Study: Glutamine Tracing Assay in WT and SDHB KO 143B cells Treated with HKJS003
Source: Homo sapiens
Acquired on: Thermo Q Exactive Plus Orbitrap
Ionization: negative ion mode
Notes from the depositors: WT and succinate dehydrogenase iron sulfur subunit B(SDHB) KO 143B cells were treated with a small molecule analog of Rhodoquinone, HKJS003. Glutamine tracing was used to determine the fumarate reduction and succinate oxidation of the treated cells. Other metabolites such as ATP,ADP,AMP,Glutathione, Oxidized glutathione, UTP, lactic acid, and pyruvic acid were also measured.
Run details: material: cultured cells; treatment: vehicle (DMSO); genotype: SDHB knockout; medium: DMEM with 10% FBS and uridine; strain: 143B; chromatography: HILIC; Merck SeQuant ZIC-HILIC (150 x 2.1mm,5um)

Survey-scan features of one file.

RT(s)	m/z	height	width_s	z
773	141.055	5.4e4	10	-
773	241.092	5.1e4	6	-
775	293.064	1.1e5	19	-
775	93.045	5.1e4	9	-
776	223.074	9.8e4	3	-
776	169.086	6.3e4	51	-
776	315.046	5.3e4	22	-
777	200.173	5.3e4	27	-
777	271.082	5.1e4	14	-
779	235.079	7.2e4	20	-
779	196.928	5.8e4	24	-
779	313.932	5.7e4	33	-
782	136.990	4.9e4	16	-
783	130.094	6.1e4	100	-
783	221.068	5.8e4	9	-
783	143.045	5.6e4	13	-
783	151.039	5.5e4	48	-
785	98.966	7.4e4	29	-
785	196.910	6.9e4	187	-
786	74.992	1.2e5	149	-
788	117.020	2.3e5	6	-
788	104.024	1.2e5	45	-
788	94.040	8.2e4	59	-
788	144.019	6.7e4	9	-
788	160.070	6.3e4	19	-
788	127.039	6.0e4	19	-
788	199.098	5.9e4	12	-
788	163.050	5.5e4	10	-
788	194.057	5.5e4	27	-
788	149.082	5.4e4	13	-
788	139.014	5.1e4	13	-
789	206.068	6.6e4	45	-
789	92.032	6.3e4	109	-
789	164.057	6.3e4	23	-
789	181.051	5.8e4	6	-
789	215.057	5.5e4	6	-
789	242.068	5.2e4	6	-
789	140.071	4.9e4	32	-
790	160.892	4.9e4	9	-
792	169.123	5.3e4	20	-
795	131.090	6.8e4	65	-
796	115.014	1.5e5	29	-
796	109.003	6.6e4	28	-
796	96.044	6.3e4	13	-
798	137.046	1.5e5	90	-
798	170.046	1.2e5	36	-
798	143.036	1.2e5	15	-
798	212.057	1.0e5	35	-
798	97.003	9.7e4	19	-
798	115.029	9.5e4	90	-
798	146.046	9.1e4	35	-
798	220.084	9.0e4	6	-
798	164.065	8.0e4	36	-
798	172.070	7.9e4	96	-
798	168.041	7.8e4	44	-
798	141.066	7.5e4	71	-
798	108.032	7.4e4	41	-
798	174.041	7.4e4	52	-
798	187.073	6.9e4	25	-
798	197.083	6.8e4	25	-
798	144.019	6.7e4	22	-
798	137.071	6.7e4	42	-
798	197.058	6.7e4	12	-
798	133.065	6.7e4	138	-
798	294.831	6.5e4	116	-
798	178.073	6.2e4	25	-
798	156.041	5.9e4	22	-
798	139.014	5.8e4	32	-
798	112.003	5.7e4	19	-
798	122.071	5.5e4	22	-
798	149.082	5.1e4	25	-
798	124.014	5.1e4	16	-
798	244.120	5.0e4	4	-
799	117.045	8.2e4	52	-
799	150.001	5.3e4	12	-
802	155.045	1.0e5	114	-
802	72.992	7.6e4	28	-
802	176.935	5.1e4	7	-
803	117.020	2.1e5	15	-
803	106.036	7.7e4	36	-
803	158.054	7.6e4	39	-
803	151.039	6.0e4	51	-
805	180.041	6.4e4	28	-
805	99.008	6.1e4	43	-
805	123.067	5.1e4	6	-
805	215.057	5.1e4	6	-
806	190.062	1.1e5	61	-
806	118.004	1.1e5	41	-
806	227.105	7.8e4	26	-
806	201.089	7.4e4	51	-
806	227.069	6.5e4	29	-
806	216.052	6.0e4	15	-
806	118.008	6.0e4	67	-
806	227.094	5.0e4	4	-
808	274.881	6.6e4	171	-
808	90.027	5.0e4	12	-
809	112.936	3.8e5	19	-
809	136.961	7.4e4	167	-
809	98.966	7.0e4	10	-
811	164.057	5.6e4	12	-
812	194.939	5.1e4	6	-
812	169.123	4.8e4	10	-
814	216.853	1.2e5	189	-
814	111.044	6.1e4	174	-
814	186.158	5.0e4	9	-
815	196.036	5.8e4	20	-
815	140.034	5.6e4	13	-
815	178.073	5.0e4	10	-
817	143.036	7.8e4	16	-
817	109.003	6.3e4	12	-
817	215.068	6.0e4	32	-
817	101.018	5.8e4	23	-
817	72.992	5.4e4	13	-
817	143.045	5.3e4	20	-
817	176.065	5.2e4	12	-
817	122.071	5.2e4	12	-
817	93.045	5.1e4	10	-
817	194.057	4.9e4	17	-
818	117.020	1.8e5	9	-
818	118.932	6.3e4	151	-
819	156.041	5.0e4	6	-
819	170.996	4.9e4	7	-
821	150.001	5.2e4	7	-
824	194.939	5.2e4	6	-
825	273.884	1.6e5	204	-
825	176.941	7.0e4	170	-
825	116.079	5.3e4	17	-
827	200.173	5.7e4	83	-
827	199.097	5.6e4	25	-
828	160.892	5.3e4	26	-
830	98.966	7.5e4	55	-
830	169.086	6.2e4	61	-
830	108.032	6.2e4	42	-
830	95.060	5.9e4	51	-
830	160.070	5.8e4	7	-
830	197.058	4.9e4	10	-
831	196.928	7.2e4	78	-
831	144.019	5.9e4	12	-
831	150.001	5.6e4	15	-
831	90.922	5.3e4	25	-
831	238.910	4.9e4	17	-
831	170.996	4.9e4	6	-
831	215.057	4.9e4	9	-
833	90.027	5.4e4	51	-
833	149.060	4.9e4	22	-
834	164.065	6.3e4	54	-
835	76.003	2.0e5	12	-
835	97.003	8.8e4	26	-
835	180.041	6.6e4	39	-
835	72.992	6.2e4	9	-
835	88.003	6.2e4	28	-
835	112.998	6.0e4	23	-
835	96.044	5.8e4	107	-
835	139.014	5.8e4	13	-
835	112.003	5.7e4	29	-
835	194.057	5.5e4	6	-
835	143.045	5.1e4	10	-
835	169.123	5.0e4	17	-
837	146.046	6.9e4	39	-
837	164.057	4.9e4	26	-
838	141.066	6.0e4	32	-
841	101.018	5.4e4	10	-
843	133.991	5.5e4	52	-
843	136.014	5.4e4	26	-
844	244.084	9.5e4	22	-
844	220.084	9.0e4	9	-
844	118.004	8.5e4	39	-
844	119.035	7.9e4	30	-
844	161.913	7.3e4	158	-
844	231.089	7.2e4	7	-
844	186.067	6.8e4	35	-
844	197.083	6.7e4	54	-
844	174.030	6.6e4	6	-
844	242.068	5.8e4	4	-
844	217.084	5.8e4	13	-
844	156.041	5.7e4	15	-
844	222.078	5.5e4	4	-
844	137.071	5.1e4	10	-
844	221.068	5.0e4	26	-
844	186.041	4.9e4	6	-
846	129.030	7.7e4	90	-
846	130.050	5.6e4	7	-
846	215.057	5.5e4	10	-
847	117.020	2.1e5	28	-
847	182.056	6.2e4	33	-
847	187.073	6.0e4	12	-
847	150.001	5.3e4	29	-
847	106.048	5.2e4	25	-
848	107.037	1.1e5	32	-
848	218.104	7.3e4	19	-
848	158.054	6.3e4	7	-
848	141.066	6.2e4	16	-
848	135.038	6.0e4	42	-
848	176.065	5.7e4	19	-
848	194.057	5.4e4	23	-
848	181.072	5.4e4	25	-
848	197.057	5.3e4	10	-
848	140.034	5.2e4	36	-
848	125.071	5.1e4	12	-
848	160.070	5.1e4	6	-
848	167.045	5.0e4	17	-
850	80.010	7.7e4	145	-
851	93.000	7.4e4	196	-
854	90.922	5.0e4	9	-
856	117.020	1.6e5	7	-
857	218.104	6.3e4	10	-
857	182.056	6.3e4	13	-
857	215.057	6.2e4	10	-
857	106.044	6.2e4	6	-
857	149.082	5.5e4	9	-
857	127.039	5.4e4	81	-
857	160.892	5.2e4	13	-
857	116.079	5.1e4	33	-
857	145.040	5.0e4	6	-
862	151.039	5.7e4	12	-
862	131.090	5.6e4	22	-
863	117.020	2.1e5	7	-
864	104.024	1.0e5	20	-
864	129.029	6.2e4	28	-
864	178.073	5.1e4	6	-
869	112.998	4.9e4	17	-
872	117.020	2.0e5	10	-
872	178.073	6.7e4	7	-
872	156.066	5.7e4	23	-
872	108.032	5.3e4	6	-
872	181.072	5.3e4	9	-
872	156.041	5.1e4	6	-
872	143.045	5.1e4	6	-
872	164.057	5.0e4	6	-
872	122.071	4.9e4	6	-
873	218.104	6.0e4	10	-
873	118.004	5.9e4	9	-
873	186.067	5.3e4	7	-
873	149.082	5.0e4	7	-
873	215.068	4.9e4	16	-
875	196.928	5.2e4	28	-
876	136.949	6.6e4	119	-
878	98.966	5.1e4	7	-
879	130.058	6.0e4	15	-
879	169.123	5.2e4	30	-
880	222.078	5.1e4	9	-
882	117.045	1.0e5	9	-
882	188.094	8.7e4	19	-
882	180.041	7.5e4	26	-
882	201.089	7.1e4	17	-
882	197.083	6.8e4	17	-
882	186.067	6.5e4	17	-
882	176.065	6.5e4	19	-
882	194.057	6.3e4	36	-
882	172.070	6.3e4	13	-
882	187.073	6.2e4	20	-
882	158.054	5.7e4	6	-
882	168.077	5.5e4	6	-
882	154.959	5.4e4	54	-
882	174.030	5.2e4	16	-
882	156.041	5.1e4	10	-
882	199.097	4.9e4	30	-
882	131.043	4.9e4	15	-
883	117.020	2.5e5	19	-
883	89.013	1.9e5	16	-
883	177.041	1.6e5	23	-
883	239.105	1.2e5	9	-
883	240.089	1.2e5	9	-
883	115.029	1.1e5	15	-
883	220.084	1.1e5	9	-
883	207.088	1.0e5	13	-
883	118.004	1.0e5	16	-
883	182.047	9.8e4	17	-
883	267.100	9.5e4	10	-
883	144.019	9.5e4	19	-
883	212.057	8.9e4	17	-
883	119.035	8.8e4	19	-
883	108.032	8.6e4	16	-
883	97.003	8.3e4	7	-
883	192.077	8.3e4	19	-
883	217.084	8.2e4	9	-
883	174.041	8.1e4	41	-
883	168.041	8.0e4	44	-
883	146.046	7.9e4	45	-
883	188.082	7.7e4	6	-
883	160.070	7.7e4	6	-
883	109.003	7.6e4	6	-
883	119.043	7.4e4	9	-
883	206.068	7.4e4	33	-
883	151.070	7.3e4	6	-
883	112.003	7.1e4	28	-
883	167.045	7.1e4	19	-
883	149.082	7.0e4	19	-
883	188.046	6.7e4	16	-
883	163.051	6.7e4	28	-
883	229.073	6.5e4	13	-
883	234.100	6.4e4	17	-
883	164.057	6.3e4	17	-
883	231.100	6.2e4	8	-
883	92.013	6.1e4	7	-
883	123.067	6.1e4	6	-
883	139.062	6.0e4	6	-
883	178.073	5.8e4	44	-
883	151.039	5.6e4	19	-
883	153.066	5.5e4	19	-
883	257.080	5.5e4	10	-
883	145.040	5.3e4	6	-
883	211.062	4.9e4	6	-
883	245.079	4.9e4	6	-
883	170.072	4.9e4	6	-
885	84.027	7.7e4	35	-
885	135.038	7.2e4	17	-
885	140.034	6.4e4	68	-
885	124.014	5.3e4	6	-
885	140.965	5.0e4	10	-
886	116.079	5.3e4	15	-
891	215.068	5.1e4	6	-
892	181.072	5.6e4	6	-
892	158.054	5.1e4	7	-
892	165.066	4.8e4	6	-
893	104.024	1.2e5	25	-
893	130.094	7.5e4	135	-
893	88.003	5.6e4	61	-
893	124.014	5.0e4	7	-
893	149.060	4.9e4	13	-
895	118.050	5.5e4	48	-
896	136.949	6.3e4	26	-
898	196.928	6.0e4	22	-
899	219.007	5.2e4	10	-
899	159.893	4.9e4	15	-
901	117.020	2.0e5	7	-
901	84.019	1.2e5	25	-
901	107.037	1.2e5	7	-
901	97.003	8.6e4	30	-
901	137.054	7.4e4	13	-
901	136.014	7.4e4	15	-
901	72.992	5.9e4	38	-
901	167.045	5.9e4	25	-
901	124.014	5.4e4	7	-
901	151.039	5.3e4	19	-
901	215.068	5.0e4	19	-
905	186.157	5.6e4	10	-
907	95.060	5.8e4	10	-
907	156.041	5.3e4	13	-
908	144.019	8.4e4	16	-
908	201.089	5.1e4	15	-
909	117.020	1.9e5	9	-
909	223.074	8.9e4	7	-
909	160.070	6.3e4	16	-
909	164.057	6.2e4	10	-
909	192.077	5.9e4	17	-
909	92.032	5.7e4	19	-
909	153.066	5.7e4	32	-
909	131.090	5.6e4	28	-
909	197.057	5.3e4	6	-
909	109.003	5.2e4	7	-
909	197.083	5.2e4	12	-
909	226.110	5.2e4	4	-
909	119.043	5.1e4	7	-
909	112.998	5.0e4	7	-
911	150.001	5.9e4	28	-
911	172.070	5.4e4	17	-
911	217.084	5.1e4	10	-
911	215.057	5.0e4	6	-
912	107.037	8.3e4	6	-
912	200.173	6.9e4	67	-
914	80.010	6.3e4	33	-
917	151.039	5.3e4	26	-
920	90.922	5.5e4	29	-
920	186.157	5.4e4	10	-
921	117.020	1.3e5	12	-
921	101.018	4.9e4	19	-
922	140.071	5.6e4	115	-
924	160.892	5.5e4	15	-
925	186.157	5.0e4	6	-
931	117.020	3.0e5	19	-
931	94.040	1.1e5	22	-
931	144.019	9.0e4	10	-
931	164.057	8.5e4	29	-
931	109.003	8.0e4	10	-
931	182.047	7.9e4	23	-
931	124.014	7.8e4	20	-
931	149.082	7.3e4	9	-
931	153.066	7.3e4	13	-
931	188.046	7.2e4	9	-
931	132.031	6.8e4	17	-
931	217.084	6.8e4	9	-
931	131.043	6.5e4	6	-
931	199.097	6.5e4	35	-
931	186.042	6.5e4	7	-
931	235.083	6.1e4	4	-
931	187.081	5.9e4	7	-
931	197.083	5.9e4	30	-
931	226.110	5.5e4	7	-
931	161.035	5.5e4	6	-
931	194.939	5.0e4	20	-
933	108.032	7.4e4	13	-
933	118.932	6.2e4	10	-
933	216.052	6.0e4	13	-
933	137.071	5.8e4	10	-
933	197.058	5.5e4	7	-
933	119.043	5.3e4	9	-
933	160.070	5.1e4	22	-
934	201.089	8.2e4	22	-
934	174.041	7.9e4	22	-
